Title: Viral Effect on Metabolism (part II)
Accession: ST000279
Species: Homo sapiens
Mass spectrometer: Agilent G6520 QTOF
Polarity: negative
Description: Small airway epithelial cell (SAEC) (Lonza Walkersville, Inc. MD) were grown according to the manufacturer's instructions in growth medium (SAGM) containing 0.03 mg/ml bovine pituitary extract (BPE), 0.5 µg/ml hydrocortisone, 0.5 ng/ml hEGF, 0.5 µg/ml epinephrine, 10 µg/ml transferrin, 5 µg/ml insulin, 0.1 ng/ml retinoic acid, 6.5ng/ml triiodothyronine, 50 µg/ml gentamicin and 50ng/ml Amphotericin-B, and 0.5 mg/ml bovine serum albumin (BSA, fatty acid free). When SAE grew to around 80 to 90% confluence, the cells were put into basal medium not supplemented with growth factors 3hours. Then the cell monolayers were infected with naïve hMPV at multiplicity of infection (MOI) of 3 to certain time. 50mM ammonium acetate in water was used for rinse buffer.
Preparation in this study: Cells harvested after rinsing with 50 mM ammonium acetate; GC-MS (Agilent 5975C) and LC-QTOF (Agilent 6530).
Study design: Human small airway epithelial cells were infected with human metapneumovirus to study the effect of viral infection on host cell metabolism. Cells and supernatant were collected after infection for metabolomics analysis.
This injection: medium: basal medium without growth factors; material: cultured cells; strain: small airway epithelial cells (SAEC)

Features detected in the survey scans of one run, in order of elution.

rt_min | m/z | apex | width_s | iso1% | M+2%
26.86 | 488.291 | 9.6e2 | 17 | - | -
26.86 | 488.961 | 9.4e2 | 7 | - | -
26.86 | 375.182 | 8.8e2 | 17 | - | -
26.86 | 469.261 | 8.1e2 | 7 | - | -
26.88 | 565.322 | 2.0e3 | 51 | - | -
26.88 | 418.248 | 1.9e3 | 9 | - | -
26.88 | 301.236 | 1.5e3 | 28 | - | -
26.88 | 415.278 | 1.5e3 | 40 | - | -
26.88 | 517.287 | 1.1e3 | 21 | - | -
26.88 | 593.337 | 1.1e3 | 45 | - | -
26.88 | 663.345 | 1.1e3 | 41 | - | -
26.88 | 621.356 | 1.0e3 | 27 | - | -
26.88 | 278.153 | 1.0e3 | 10 | - | -
26.88 | 617.368 | 9.2e2 | 11 | - | -
26.88 | 500.274 | 8.6e2 | 14 | - | -
26.88 | 652.390 | 8.5e2 | 30 | - | -
26.88 | 498.275 | 7.9e2 | 7 | - | -
26.90 | 497.286 | 1.9e3 | 15 | - | -
26.90 | 608.382 | 1.8e3 | 70 | - | -
26.90 | 347.212 | 1.8e3 | 47 | - | -
26.90 | 610.348 | 1.8e3 | 40 | - | -
26.90 | 259.920 | 1.2e3 | 26 | - | -
26.90 | 429.266 | 1.2e3 | 32 | - | -
26.90 | 470.255 | 1.0e3 | 21 | - | -
26.90 | 263.104 | 9.9e2 | 34 | - | -
26.90 | 650.417 | 9.3e2 | 27 | - | -
26.90 | 491.283 | 8.8e2 | 28 | - | -
26.90 | 424.276 | 7.9e2 | 34 | - | -
26.91 | 445.293 | 2.0e3 | 12 | - | -
26.91 | 117.000 | 1.6e3 | 80 | - | -
26.91 | 538.326 | 1.3e3 | 49 | - | -
26.91 | 287.221 | 1.3e3 | 19 | - | -
26.91 | 600.377 | 1.2e3 | 36 | - | -
26.91 | 584.332 | 1.2e3 | 30 | - | -
26.91 | 155.061 | 1.1e3 | 48 | - | -
26.91 | 215.033 | 1.0e3 | 15 | - | -
26.91 | 279.234 | 8.3e2 | 8 | - | -
26.91 | 524.305 | 8.2e2 | 6 | - | -
26.91 | 210.970 | 7.9e2 | 20 | - | -
26.93 | 583.347 | 2.1e3 | 19 | - | -
26.93 | 490.305 | 1.5e3 | 41 | - | -
26.93 | 143.107 | 1.3e3 | 44 | - | -
26.93 | 199.170 | 1.3e3 | 39 | - | -
26.93 | 446.275 | 1.1e3 | 85 | - | -
26.93 | 207.200 | 1.1e3 | 35 | - | -
26.93 | 492.319 | 9.9e2 | 18 | - | -
26.95 | 480.969 | 2.1e3 | 8 | - | -
26.95 | 487.285 | 2.0e3 | 37 | - | -
26.95 | 499.278 | 1.9e3 | 15 | - | -
26.95 | 419.275 | 1.9e3 | 27 | - | -
26.95 | 404.233 | 1.4e3 | 64 | - | -
26.95 | 465.287 | 1.2e3 | 26 | - | -
26.95 | 334.144 | 1.2e3 | 31 | - | -
26.95 | 430.249 | 1.0e3 | 62 | - | -
26.95 | 617.359 | 9.3e2 | 11 | - | -
26.95 | 665.338 | 8.9e2 | 23 | - | -
26.95 | 443.282 | 8.4e2 | 17 | - | -
26.95 | 213.186 | 8.1e2 | 9 | - | -
26.95 | 533.254 | 7.9e2 | 26 | - | -
26.96 | 293.177 | 1.5e3 | 55 | - | -
26.96 | 406.247 | 1.5e3 | 45 | - | -
26.96 | 530.965 | 1.5e3 | 15 | - | -
26.96 | 205.054 | 1.4e3 | 33 | - | -
26.96 | 775.432 | 1.4e3 | 37 | - | -
26.96 | 580.960 | 1.2e3 | 9 | - | -
26.96 | 485.273 | 1.1e3 | 9 | - | -
26.96 | 514.296 | 1.0e3 | 24 | - | -
26.96 | 756.459 | 9.7e2 | 43 | - | -
26.96 | 647.353 | 9.2e2 | 14 | - | -
26.96 | 540.311 | 8.3e2 | 15 | - | -
26.98 | 196.995 | 2.1e3 | 87 | - | -
26.98 | 414.253 | 2.1e3 | 58 | - | -
26.98 | 563.354 | 1.2e3 | 46 | - | -
26.98 | 271.077 | 1.2e3 | 17 | - | -
26.98 | 279.231 | 1.1e3 | 8 | - | -
27.00 | 253.218 | 1.6e3 | 26 | - | -
27.00 | 220.067 | 1.4e3 | 10 | - | -
27.00 | 291.101 | 1.3e3 | 125 | - | -
27.00 | 464.300 | 1.2e3 | 7 | - | -
27.00 | 601.353 | 1.1e3 | 25 | - | -
27.00 | 428.269 | 9.0e2 | 13 | - | -
27.00 | 611.349 | 8.6e2 | 14 | - | -
27.00 | 145.033 | 8.5e2 | 16 | - | -
27.01 | 489.287 | 2.1e3 | 25 | - | -
27.01 | 437.268 | 1.6e3 | 11 | - | -
27.01 | 418.252 | 1.4e3 | 112 | - | -
27.01 | 464.291 | 1.3e3 | 23 | - | -
27.01 | 439.116 | 9.5e2 | 8 | - | -
27.01 | 228.205 | 8.1e2 | 17 | - | -
27.03 | 304.170 | 1.9e3 | 64 | - | -
27.03 | 431.268 | 1.1e3 | 19 | - | -
27.03 | 176.928 | 1.1e3 | 7 | - | -
27.03 | 603.347 | 8.9e2 | 47 | - | -
27.03 | 233.160 | 8.7e2 | 20 | - | -
27.03 | 574.310 | 8.5e2 | 16 | - | -
27.03 | 269.247 | 8.3e2 | 14 | - | -
27.05 | 241.217 | 1.7e3 | 139 | - | -
27.05 | 286.914 | 1.7e3 | 13 | - | -
27.05 | 417.268 | 1.7e3 | 16 | - | -
27.05 | 297.202 | 1.0e3 | 13 | - | -
27.05 | 564.344 | 1.0e3 | 23 | - | -
27.05 | 478.316 | 9.6e2 | 9 | - | -
27.05 | 455.270 | 8.7e2 | 12 | - | -
27.05 | 537.328 | 8.1e2 | 11 | - | -
27.05 | 450.103 | 8.1e2 | 9 | - | -
27.06 | 253.071 | 1.8e3 | 10 | - | -
27.06 | 311.169 | 1.6e3 | 11 | - | -
27.06 | 278.155 | 1.2e3 | 28 | - | -
27.06 | 457.290 | 1.1e3 | 45 | - | -
27.06 | 350.109 | 8.9e2 | 39 | - | -
27.06 | 366.228 | 8.8e2 | 17 | - | -
27.06 | 287.044 | 8.2e2 | 4 | - | -
27.06 | 388.132 | 8.0e2 | 28 | - | -
27.08 | 489.291 | 1.7e3 | 35 | - | -
27.08 | 392.239 | 1.0e3 | 47 | - | -
27.10 | 318.149 | 1.3e3 | 37 | - | -
27.10 | 261.126 | 1.3e3 | 85 | - | -
27.10 | 198.957 | 9.3e2 | 15 | - | -
27.10 | 495.289 | 8.4e2 | 5 | - | -
27.11 | 132.997 | 1.7e3 | 140 | - | -
27.11 | 261.057 | 8.1e2 | 24 | - | -
27.13 | 475.299 | 1.6e3 | 7 | - | -
27.13 | 365.114 | 1.0e3 | 9 | - | -
27.13 | 115.077 | 8.7e2 | 30 | - | -
27.15 | 448.269 | 1.7e3 | 68 | - | -
27.15 | 345.088 | 1.4e3 | 37 | - | -
27.15 | 263.041 | 1.2e3 | 35 | - | -
27.15 | 194.980 | 1.2e3 | 12 | - | -
27.15 | 488.284 | 8.4e2 | 14 | - | -
27.15 | 287.046 | 8.3e2 | 17 | - | -
27.16 | 207.199 | 1.1e3 | 61 | - | -
27.16 | 492.325 | 9.9e2 | 4 | - | -
27.16 | 224.165 | 9.4e2 | 81 | - | -
27.18 | 307.012 | 1.1e3 | 36 | - | -
27.18 | 637.363 | 9.0e2 | 13 | - | -
27.18 | 250.147 | 8.3e2 | 16 | - | -
27.18 | 369.101 | 8.0e2 | 63 | - | -
27.20 | 210.923 | 1.8e3 | 21 | - | -
27.20 | 176.929 | 9.2e2 | 4 | - | -
27.21 | 347.209 | 1.3e3 | 10 | - | -
27.21 | 168.965 | 1.0e3 | 11 | - | -
27.21 | 294.891 | 9.3e2 | 12 | - | -
27.21 | 472.257 | 9.0e2 | 18 | - | -
27.21 | 325.183 | 8.3e2 | 31 | - | -
27.23 | 236.178 | 1.2e3 | 10 | - | -
27.23 | 563.348 | 8.2e2 | 6 | - | -
27.25 | 344.999 | 1.6e3 | 27 | - | -
27.25 | 462.290 | 1.0e3 | 9 | - | -
27.25 | 255.026 | 9.2e2 | 8 | - | -
27.25 | 499.286 | 8.1e2 | 8 | - | -
27.25 | 372.106 | 8.1e2 | 8 | - | -
27.26 | 345.087 | 1.5e3 | 72 | - | -
27.26 | 417.272 | 1.2e3 | 15 | - | -
27.26 | 316.064 | 8.8e2 | 48 | - | -
27.28 | 327.016 | 1.8e3 | 65 | - | -
27.28 | 214.913 | 1.3e3 | 26 | - | -
27.28 | 268.155 | 1.2e3 | 165 | - | -
27.28 | 286.047 | 1.2e3 | 98 | - | -
27.30 | 365.109 | 1.3e3 | 45 | - | -
27.30 | 419.268 | 1.2e3 | 11 | - | -
27.30 | 361.191 | 1.1e3 | 91 | - | -
27.30 | 610.351 | 9.3e2 | 46 | - | -
27.30 | 254.140 | 8.0e2 | 18 | - | -
27.31 | 351.095 | 1.5e3 | 171 | - | -
27.31 | 194.980 | 8.2e2 | 6 | - | -
27.33 | 274.053 | 2.0e3 | 159 | - | -
27.33 | 275.106 | 1.9e3 | 50 | - | -
27.33 | 220.065 | 1.0e3 | 10 | - | -
27.33 | 388.129 | 8.5e2 | 12 | - | -
27.33 | 234.050 | 7.9e2 | 46 | - | -
27.35 | 583.342 | 1.6e3 | 36 | - | -
27.35 | 191.021 | 9.9e2 | 29 | - | -
27.35 | 436.284 | 8.9e2 | 6 | - | -
27.35 | 276.051 | 8.2e2 | 6 | - | -
27.35 | 429.263 | 8.2e2 | 55 | - | -
27.35 | 420.256 | 8.1e2 | 6 | - | -
27.36 | 214.914 | 1.2e3 | 79 | - | -
27.36 | 423.094 | 8.3e2 | 30 | - | -
27.36 | 297.032 | 8.1e2 | 7 | - | -
27.38 | 176.930 | 9.4e2 | 10 | - | -
27.38 | 269.250 | 8.3e2 | 8 | - | -
27.38 | 621.347 | 7.8e2 | 21 | - | -
27.38 | 637.365 | 7.8e2 | 14 | - | -
27.40 | 365.236 | 1.5e3 | 35 | - | -
27.40 | 580.963 | 8.4e2 | 10 | - | -
27.41 | 460.302 | 9.7e2 | 14 | - | -
27.41 | 269.246 | 9.5e2 | 31 | - | -
27.41 | 366.053 | 8.7e2 | 32 | - | -
27.41 | 635.370 | 8.5e2 | 8 | - | -
27.43 | 210.972 | 9.5e2 | 8 | - | -
27.43 | 474.281 | 9.5e2 | 17 | - | -
27.43 | 462.285 | 8.9e2 | 14 | - | -
27.43 | 318.264 | 8.6e2 | 13 | - | -
27.45 | 706.994 | 8.4e2 | 142 | - | -
27.45 | 178.985 | 8.4e2 | 24 | - | -
27.46 | 341.029 | 1.1e3 | 59 | - | -
27.46 | 236.175 | 9.4e2 | 23 | - | -
27.46 | 420.248 | 9.1e2 | 17 | - | -
27.48 | 196.905 | 1.2e3 | 50 | - | -
27.48 | 215.036 | 1.0e3 | 48 | - | -
27.48 | 255.030 | 9.9e2 | 11 | - | -
27.48 | 116.073 | 8.0e2 | 59 | - | -
27.51 | 335.900 | 9.6e2 | 20 | - | -
27.53 | 262.074 | 1.4e3 | 139 | - | -
27.53 | 276.052 | 9.1e2 | 16 | - | -
27.55 | 383.121 | 9.6e2 | 31 | - | -
27.55 | 431.272 | 8.3e2 | 29 | - | -
27.56 | 180.994 | 1.6e3 | 69 | - | -
27.56 | 286.100 | 1.1e3 | 28 | - | -
27.56 | 254.022 | 9.5e2 | 63 | - | -
27.56 | 564.343 | 7.8e2 | 34 | - | -
27.58 | 415.274 | 1.0e3 | 10 | - | -
27.60 | 263.043 | 1.3e3 | 21 | - | -
27.60 | 199.170 | 1.1e3 | 22 | - | -
27.61 | 271.028 | 1.4e3 | 30 | - | -
27.61 | 635.363 | 8.4e2 | 11 | - | -
27.63 | 475.301 | 1.4e3 | 70 | - | -
27.63 | 417.269 | 1.1e3 | 34 | - | -
27.65 | 352.036 | 1.3e3 | 13 | - | -
27.65 | 297.028 | 8.1e2 | 29 | - | -
27.66 | 176.930 | 1.0e3 | 20 | - | -
27.66 | 450.303 | 8.9e2 | 18 | - | -
27.70 | 271.081 | 1.4e3 | 48 | - | -
27.70 | 195.035 | 1.2e3 | 85 | - | -
27.70 | 194.982 | 9.3e2 | 16 | - | -
27.70 | 198.956 | 8.7e2 | 11 | - | -
27.70 | 318.262 | 8.3e2 | 33 | - | -
27.70 | 326.020 | 8.2e2 | 20 | - | -
27.71 | 334.144 | 8.6e2 | 42 | - | -
27.73 | 307.012 | 1.3e3 | 28 | - | -
27.73 | 318.148 | 1.3e3 | 75 | - | -
27.73 | 248.049 | 1.1e3 | 33 | - | -
27.73 | 417.266 | 1.0e3 | 7 | - | -
27.73 | 225.079 | 9.3e2 | 9 | - | -
27.73 | 365.112 | 9.1e2 | 24 | - | -
27.73 | 168.966 | 8.7e2 | 41 | - | -
27.75 | 489.291 | 9.5e2 | 9 | - | -
27.75 | 366.048 | 8.4e2 | 8 | - | -
27.76 | 345.000 | 1.3e3 | 22 | - | -
27.80 | 462.282 | 9.8e2 | 11 | - | -
27.80 | 294.888 | 8.4e2 | 19 | - | -
27.81 | 404.231 | 1.1e3 | 65 | - | -
27.81 | 274.880 | 8.9e2 | 57 | - | -
27.83 | 307.007 | 9.7e2 | 7 | - | -
27.83 | 255.026 | 9.2e2 | 17 | - | -
27.85 | 286.099 | 9.9e2 | 10 | - | -
27.86 | 364.237 | 1.2e3 | 23 | - | -
27.86 | 194.978 | 8.5e2 | 7 | - | -
27.86 | 339.200 | 7.9e2 | 14 | - | -
27.88 | 489.299 | 9.0e2 | 6 | - | -
27.90 | 605.998 | 8.6e2 | 143 | - | -
27.91 | 327.015 | 1.5e3 | 242 | - | -
27.91 | 199.169 | 1.1e3 | 9 | - | -
27.91 | 214.917 | 9.1e2 | 7 | - | -
27.91 | 119.136 | 8.9e2 | 72 | - | -
27.93 | 253.070 | 2.1e3 | 38 | - | -
27.93 | 205.054 | 1.6e3 | 68 | - | -
27.93 | 396.863 | 1.0e3 | 98 | - | -
27.93 | 402.995 | 9.3e2 | 117 | - | -
27.93 | 1015.984 | 8.7e2 | 29 | - | -
27.93 | 211.065 | 8.7e2 | 36 | - | -
27.93 | 234.050 | 8.0e2 | 33 | - | -
27.95 | 194.905 | 2.1e3 | 27 | - | -
27.95 | 271.031 | 1.5e3 | 9 | - | -
27.96 | 326.024 | 8.4e2 | 21 | - | -
27.98 | 592.330 | 8.4e2 | 84 | - | -
27.98 | 462.283 | 7.9e2 | 7 | - | -
28.00 | 448.263 | 1.1e3 | 9 | - | -
28.00 | 272.884 | 8.6e2 | 18 | - | -
28.03 | 192.905 | 1.1e3 | 40 | - | -
28.03 | 236.171 | 8.9e2 | 9 | - | -
28.03 | 297.149 | 8.3e2 | 8 | - | -
28.03 | 326.017 | 8.2e2 | 8 | - | -
28.03 | 194.979 | 8.0e2 | 6 | - | -
28.08 | 435.279 | 1.7e3 | 9 | - | -
28.08 | 263.104 | 8.1e2 | 21 | - | -
28.10 | 463.290 | 1.2e3 | 19 | - | -
28.10 | 116.998 | 1.0e3 | 29 | - | -
28.11 | 210.925 | 1.8e3 | 11 | - | -
28.11 | 476.326 | 1.1e3 | 74 | - | -
28.11 | 908.052 | 9.0e2 | 84 | - | -
28.13 | 288.910 | 1.6e3 | 61 | - | -
28.13 | 271.027 | 1.3e3 | 33 | - | -
28.15 | 271.082 | 1.5e3 | 26 | - | -
28.16 | 269.248 | 8.9e2 | 15 | - | -
28.16 | 297.028 | 7.9e2 | 14 | - | -
28.18 | 257.241 | 7.9e2 | 13 | - | -
28.20 | 166.026 | 8.9e2 | 27 | - | -
28.20 | 997.015 | 8.7e2 | 69 | - | -
28.20 | 236.178 | 8.5e2 | 12 | - | -
28.21 | 489.298 | 8.7e2 | 22 | - | -
28.23 | 286.098 | 9.2e2 | 8 | - | -
28.23 | 383.124 | 8.1e2 | 11 | - | -
28.25 | 334.143 | 9.8e2 | 35 | - | -
28.26 | 608.384 | 1.0e3 | 16 | - | -
28.28 | 435.283 | 1.3e3 | 9 | - | -
28.28 | 307.011 | 1.3e3 | 15 | - | -
28.28 | 207.199 | 1.1e3 | 41 | - | -
28.30 | 271.022 | 9.6e2 | 10 | - | -
28.30 | 297.034 | 8.7e2 | 21 | - | -
28.30 | 583.329 | 8.4e2 | 10 | - | -
28.31 | 356.995 | 1.1e3 | 94 | - | -
28.31 | 610.352 | 1.0e3 | 14 | - | -
28.33 | 194.906 | 1.9e3 | 67 | - | -
28.33 | 293.177 | 1.1e3 | 8 | - | -
28.33 | 304.169 | 1.0e3 | 56 | - | -
28.33 | 119.137 | 8.2e2 | 16 | - | -
28.35 | 210.926 | 1.7e3 | 24 | - | -
28.35 | 582.367 | 1.2e3 | 59 | - | -
28.35 | 255.027 | 8.9e2 | 11 | - | -
28.36 | 194.936 | 1.8e3 | 55 | - | -
28.36 | 461.289 | 1.6e3 | 54 | - | -
28.36 | 180.990 | 1.6e3 | 9 | - | -
28.36 | 435.281 | 1.4e3 | 28 | - | -
28.36 | 261.057 | 1.1e3 | 66 | - | -
28.36 | 293.174 | 8.5e2 | 36 | - | -
28.38 | 417.270 | 9.5e2 | 27 | - | -
28.40 | 286.099 | 1.1e3 | 9 | - | -
28.40 | 364.888 | 8.0e2 | 76 | - | -
28.43 | 352.037 | 1.3e3 | 89 | - | -
28.43 | 463.292 | 9.2e2 | 28 | - | -
28.43 | 259.920 | 9.0e2 | 36 | - | -
28.45 | 377.189 | 9.0e2 | 12 | - | -
28.45 | 406.248 | 8.7e2 | 16 | - | -
28.48 | 234.047 | 9.4e2 | 19 | - | -
28.48 | 272.882 | 8.3e2 | 22 | - | -
28.50 | 253.071 | 1.9e3 | 117 | - | -
28.50 | 307.010 | 1.3e3 | 37 | - | -
28.50 | 391.238 | 1.0e3 | 9 | - | -
28.51 | 311.172 | 9.3e2 | 14 | - | -
28.53 | 473.287 | 1.4e3 | 88 | - | -
28.53 | 366.053 | 1.0e3 | 30 | - | -
28.53 | 196.906 | 8.1e2 | 9 | - | -
28.55 | 194.981 | 9.8e2 | 13 | - | -
28.55 | 489.303 | 8.9e2 | 10 | - | -
28.56 | 166.022 | 1.1e3 | 21 | - | -
28.56 | 137.936 | 8.9e2 | 13 | - | -
28.56 | 263.100 | 8.4e2 | 25 | - | -
28.58 | 391.241 | 1.2e3 | 40 | - | -
28.58 | 475.305 | 9.8e2 | 12 | - | -
28.60 | 275.106 | 1.7e3 | 61 | - | -
28.61 | 156.948 | 1.6e3 | 20 | - | -
28.61 | 225.075 | 1.2e3 | 14 | - | -
28.61 | 261.126 | 1.1e3 | 24 | - | -
28.61 | 199.171 | 1.1e3 | 14 | - | -
28.63 | 494.965 | 1.2e3 | 9 | - | -
28.63 | 334.144 | 1.1e3 | 17 | - | -
28.65 | 191.020 | 1.7e3 | 166 | - | -
28.65 | 255.028 | 1.1e3 | 42 | - | -
28.65 | 530.964 | 8.2e2 | 78 | - | -
28.66 | 594.962 | 1.3e3 | 94 | - | -
28.66 | 608.379 | 1.1e3 | 24 | - | -
28.68 | 234.051 | 8.1e2 | 14 | - | -
28.70 | 286.103 | 1.2e3 | 27 | - | -
28.71 | 263.041 | 1.7e3 | 55 | - | -
28.73 | 341.030 | 1.3e3 | 82 | - | -
28.73 | 248.050 | 1.1e3 | 16 | - | -
28.73 | 475.297 | 1.0e3 | 9 | - | -
28.73 | 352.856 | 1.0e3 | 66 | - | -
28.73 | 192.903 | 9.6e2 | 30 | - | -
28.76 | 271.085 | 1.3e3 | 12 | - | -
28.76 | 311.169 | 1.1e3 | 116 | - | -
28.76 | 356.996 | 9.6e2 | 15 | - | -
28.78 | 459.310 | 1.4e3 | 25 | - | -
28.78 | 176.928 | 8.1e2 | 23 | - | -
28.78 | 339.202 | 7.9e2 | 10 | - | -
28.80 | 344.993 | 1.4e3 | 88 | - | -
28.80 | 365.254 | 1.0e3 | 14 | - | -
28.80 | 345.088 | 9.7e2 | 47 | - | -
28.80 | 334.144 | 8.3e2 | 35 | - | -
28.80 | 364.890 | 8.1e2 | 6 | - | -
28.81 | 337.235 | 1.5e3 | 212 | - | -
28.83 | 119.136 | 9.7e2 | 29 | - | -
28.83 | 248.054 | 8.4e2 | 9 | - | -
28.85 | 435.277 | 1.1e3 | 22 | - | -
28.85 | 365.245 | 8.7e2 | 8 | - | -
28.86 | 129.092 | 9.6e2 | 113 | - | -
28.88 | 196.907 | 8.3e2 | 12 | - | -
28.90 | 269.248 | 1.2e3 | 21 | - | -
28.90 | 117.002 | 9.6e2 | 6 | - | -
28.91 | 327.012 | 1.4e3 | 12 | - | -
28.91 | 183.007 | 1.0e3 | 35 | - | -
28.91 | 293.176 | 9.9e2 | 31 | - | -
28.93 | 263.104 | 9.5e2 | 12 | - | -
28.95 | 261.059 | 1.2e3 | 9 | - | -
28.95 | 419.245 | 8.7e2 | 11 | - | -
28.95 | 404.233 | 8.4e2 | 20 | - | -
28.95 | 272.883 | 8.3e2 | 40 | - | -
28.96 | 418.252 | 1.0e3 | 25 | - | -
28.96 | 266.150 | 8.5e2 | 48 | - | -
28.96 | 463.294 | 8.2e2 | 19 | - | -
29.00 | 214.914 | 9.5e2 | 13 | - | -
29.01 | 195.035 | 1.3e3 | 61 | - | -
29.01 | 225.079 | 1.2e3 | 63 | - | -
29.01 | 365.255 | 1.1e3 | 17 | - | -
29.01 | 408.280 | 1.0e3 | 25 | - | -
29.03 | 205.054 | 1.6e3 | 55 | - | -
29.03 | 449.284 | 9.7e2 | 10 | - | -
29.03 | 261.124 | 8.7e2 | 22 | - | -
29.05 | 271.081 | 1.4e3 | 24 | - | -
